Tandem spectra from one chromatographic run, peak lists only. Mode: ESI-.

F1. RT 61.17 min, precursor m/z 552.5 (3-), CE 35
# > 20 %
203.8, 507.2, 508.0, 536.7, 706.8, 1348.8, 1611.0

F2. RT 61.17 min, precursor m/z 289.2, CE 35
# > 20 %
271.1
# ≤ 5 %
174.9, 245.1, 253.2

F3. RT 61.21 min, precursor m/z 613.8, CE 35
# > 20 %
404.2, 469.5, 515.1, 565.5, 567.7, 575.4, 577.6, 583.5, 595.5, 596.5

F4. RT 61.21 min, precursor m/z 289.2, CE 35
# > 20 %
271.2
# ≤ 5 %
273.3

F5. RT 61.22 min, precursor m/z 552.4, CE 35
# > 20 %
221.8, 231.1, 356.0, 397.4, 407.0, 456.5, 461.8, 506.3, 533.9, 535.0

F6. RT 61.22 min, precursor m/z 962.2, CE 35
# > 20 %
895.1

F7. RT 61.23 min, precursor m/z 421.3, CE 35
# > 20 %
165.2, 215.1, 279.0, 305.1, 325.4, 329.5, 357.3, 383.4, 401.9, 403.3

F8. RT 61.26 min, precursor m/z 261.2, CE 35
# > 20 %
243.1
# ≤ 5 %
245.2

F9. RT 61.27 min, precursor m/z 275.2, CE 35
# > 20 %
257.1
# ≤ 5 %
231.1, 259.2

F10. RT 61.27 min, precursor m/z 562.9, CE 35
# > 20 %
257.4, 360.2, 409.0, 448.3, 517.5, 519.3, 526.3, 544.2, 545.2, 554.8

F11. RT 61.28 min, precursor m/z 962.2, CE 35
# > 20 %
331.1, 816.3, 943.6, 944.5

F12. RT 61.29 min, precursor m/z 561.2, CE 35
# > 20 %
461.3, 515.0, 518.0, 525.4, 541.3, 542.9, 552.3
# 5–20 %
204.8, 473.6, 501.3

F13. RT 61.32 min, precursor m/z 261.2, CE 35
# > 20 %
243.1
# ≤ 5 %
245.2

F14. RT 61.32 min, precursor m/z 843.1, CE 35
# > 20 %
342.1, 656.9, 728.8, 732.1, 769.9, 806.6, 821.8, 823.9, 826.1, 834.3

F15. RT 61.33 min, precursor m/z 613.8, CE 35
# > 20 %
266.2, 384.3, 407.0, 441.3, 507.1, 533.2, 545.7, 567.8, 568.8, 595.1

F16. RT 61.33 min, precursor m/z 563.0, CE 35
# > 20 %
433.2, 446.0, 466.4, 496.7, 515.4, 516.8, 518.7, 545.0, 553.3, 554.2

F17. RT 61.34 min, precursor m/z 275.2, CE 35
# > 20 %
257.2
# ≤ 5 %
231.0, 259.2

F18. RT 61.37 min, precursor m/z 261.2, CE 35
# > 20 %
243.1
# ≤ 5 %
245.1

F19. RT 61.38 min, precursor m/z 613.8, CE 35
# > 20 %
354.2, 389.3, 521.0, 551.1, 555.4, 567.2, 569.1, 578.2, 595.0, 604.3

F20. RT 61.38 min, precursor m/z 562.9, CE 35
# > 20 %
263.1, 319.0, 335.1, 341.0, 405.1, 483.0, 516.5, 517.8, 544.4, 553.9

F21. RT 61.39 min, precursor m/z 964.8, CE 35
# > 20 %
446.5, 790.6, 808.3, 874.3, 918.8, 941.3, 946.7, 947.9, 964.9

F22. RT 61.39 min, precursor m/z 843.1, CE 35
# > 20 %
697.4, 775.1, 796.7, 815.4, 820.5, 824.3, 826.3
# 5–20 %
811.7, 813.1, 843.4

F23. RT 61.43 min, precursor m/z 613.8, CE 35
# > 20 %
502.3, 531.1, 566.9, 567.9, 569.0, 595.2, 597.7, 614.0
# 5–20 %
523.2, 599.4

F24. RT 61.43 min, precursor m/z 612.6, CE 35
# > 20 %
252.1, 516.1, 566.8, 568.1, 569.5, 594.3, 595.0
# 5–20 %
316.1, 516.8, 523.5

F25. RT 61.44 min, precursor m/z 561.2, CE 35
# > 20 %
465.2, 469.2, 515.1, 516.4, 542.8
# 5–20 %
460.9, 498.3, 517.2, 533.3, 543.4

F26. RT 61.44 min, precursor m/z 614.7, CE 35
# > 20 %
427.0, 430.1, 457.7, 513.0, 560.9, 567.9, 570.4, 593.7, 595.4, 596.2

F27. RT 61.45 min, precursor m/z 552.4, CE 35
# > 20 %
396.1, 456.4, 467.3, 507.4, 508.2, 516.1, 534.1, 535.3, 543.7
# 5–20 %
221.9

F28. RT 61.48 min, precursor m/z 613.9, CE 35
# > 20 %
325.2, 348.2, 430.0, 462.9, 491.9, 507.3, 566.8, 568.3, 570.2, 577.3

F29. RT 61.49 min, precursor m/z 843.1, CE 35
# > 20 %
686.1, 710.8, 742.8, 753.2, 782.6, 786.8, 797.2, 821.7, 825.8
# 5–20 %
824.4

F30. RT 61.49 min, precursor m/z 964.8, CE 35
# > 20 %
476.0, 780.8, 918.3, 920.3, 946.8, 956.6, 965.0
# 5–20 %
919.5

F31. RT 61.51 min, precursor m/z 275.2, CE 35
# > 20 %
257.2
# ≤ 5 %
230.8

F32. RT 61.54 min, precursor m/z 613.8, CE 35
# > 20 %
441.3, 499.8, 517.1, 551.1, 567.3, 567.9, 569.2, 578.4, 595.3, 613.9

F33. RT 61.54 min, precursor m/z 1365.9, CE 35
# > 20 %
1205.8, 1207.3, 1347.4, 1366.1

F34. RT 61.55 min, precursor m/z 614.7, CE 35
# > 20 %
456.3, 547.0, 552.7, 555.6, 558.9, 567.7, 569.2, 584.7, 597.0, 605.5

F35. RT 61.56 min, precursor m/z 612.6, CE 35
# > 20 %
281.9, 550.5, 558.8, 566.2, 576.1, 577.1, 582.2, 594.6, 595.3, 604.0

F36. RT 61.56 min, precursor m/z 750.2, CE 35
# > 20 %
252.9, 483.6, 522.5, 595.9, 678.9, 704.1, 707.0, 726.9, 730.9, 732.1

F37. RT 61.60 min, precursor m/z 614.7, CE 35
# > 20 %
501.0, 554.2, 570.7, 578.1, 591.6, 597.8
# 5–20 %
543.0, 567.7, 596.2, 605.8

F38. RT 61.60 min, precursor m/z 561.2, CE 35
# > 20 %
417.4, 430.6, 481.6, 498.6, 514.7, 515.5, 525.4, 532.8, 542.6, 543.6

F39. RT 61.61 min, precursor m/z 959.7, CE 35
# > 20 %
711.0, 842.7, 913.0, 941.0, 944.5

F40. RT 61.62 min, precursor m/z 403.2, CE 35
# > 20 %
307.0, 357.2, 359.2, 367.4, 385.2
# 5–20 %
180.9, 255.3, 339.4, 365.4, 383.4

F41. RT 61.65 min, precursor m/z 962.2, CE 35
# > 20 %
800.2, 826.0, 843.4, 852.3, 892.7, 906.8, 916.2, 917.9, 935.2, 943.5

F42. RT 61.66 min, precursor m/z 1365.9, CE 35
# > 20 %
1184.6, 1340.8, 1345.6

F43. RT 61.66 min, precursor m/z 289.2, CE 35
# > 20 %
271.3
# ≤ 5 %
245.1

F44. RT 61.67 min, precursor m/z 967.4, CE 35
# > 20 %
807.0, 912.8
# 5–20 %
821.0, 903.2, 946.9

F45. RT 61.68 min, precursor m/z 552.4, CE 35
# > 20 %
276.2, 379.1, 439.0, 456.3, 465.5, 498.3, 506.2, 509.1, 516.0, 534.0

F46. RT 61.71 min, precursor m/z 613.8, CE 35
# > 20 %
567.1, 568.0, 577.8, 595.2, 604.9
# 5–20 %
278.7, 399.2, 518.5, 545.4, 582.5

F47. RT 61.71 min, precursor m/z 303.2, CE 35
# > 20 %
285.2
# 5–20 %
146.8

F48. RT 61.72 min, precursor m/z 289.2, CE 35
# > 20 %
271.3
# ≤ 5 %
174.9, 244.0, 244.9, 273.3

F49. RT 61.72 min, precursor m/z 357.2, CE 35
# > 20 %
310.9, 339.3
# 5–20 %
300.6, 312.0, 313.0, 341.5
# ≤ 5 %
229.1, 257.2, 287.1, 322.3

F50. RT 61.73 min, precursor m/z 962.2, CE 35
# > 20 %
510.7, 807.8, 857.1, 916.0, 930.6, 935.6, 942.3, 948.6
# 5–20 %
899.1, 918.4

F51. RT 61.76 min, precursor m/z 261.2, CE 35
# > 20 %
243.1
# ≤ 5 %
245.1

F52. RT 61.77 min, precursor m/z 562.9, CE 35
# > 20 %
526.2, 544.4
# 5–20 %
299.0, 468.5, 489.9, 499.3, 502.2, 520.7, 532.1, 554.1

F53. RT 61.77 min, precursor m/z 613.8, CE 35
# > 20 %
493.0, 516.3, 517.6, 556.8, 561.6, 567.5, 568.5, 590.7, 592.1, 596.4

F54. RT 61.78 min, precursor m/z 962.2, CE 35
# > 20 %
504.1, 910.1, 926.1, 930.8, 934.1, 943.9
# 5–20 %
915.7

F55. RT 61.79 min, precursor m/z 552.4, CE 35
# > 20 %
203.8, 456.3, 457.4, 507.1, 516.2, 533.9
# 5–20 %
221.7, 379.9, 506.1, 508.0

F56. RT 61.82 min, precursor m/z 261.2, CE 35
# > 20 %
243.1
# ≤ 5 %
245.2

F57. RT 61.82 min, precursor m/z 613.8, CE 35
# > 20 %
544.7, 551.2, 567.2, 576.2, 581.0, 588.0, 590.0, 595.2, 596.2, 596.8

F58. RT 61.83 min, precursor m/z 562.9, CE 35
# > 20 %
213.0, 256.2, 449.4, 495.0, 516.4, 517.6, 519.2, 540.2, 544.5, 545.2

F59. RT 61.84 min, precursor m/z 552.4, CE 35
# > 20 %
219.8, 222.1, 381.3, 456.1, 508.8, 516.1, 534.4, 535.6, 536.8, 543.4

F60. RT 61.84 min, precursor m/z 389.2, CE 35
# > 20 %
343.1, 353.2, 371.2
# 5–20 %
247.2, 293.2, 330.8, 345.0, 347.1, 351.2, 352.1

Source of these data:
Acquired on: LTQ-FT (Thermo Fisher Scientific)
Run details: blank injection
Title: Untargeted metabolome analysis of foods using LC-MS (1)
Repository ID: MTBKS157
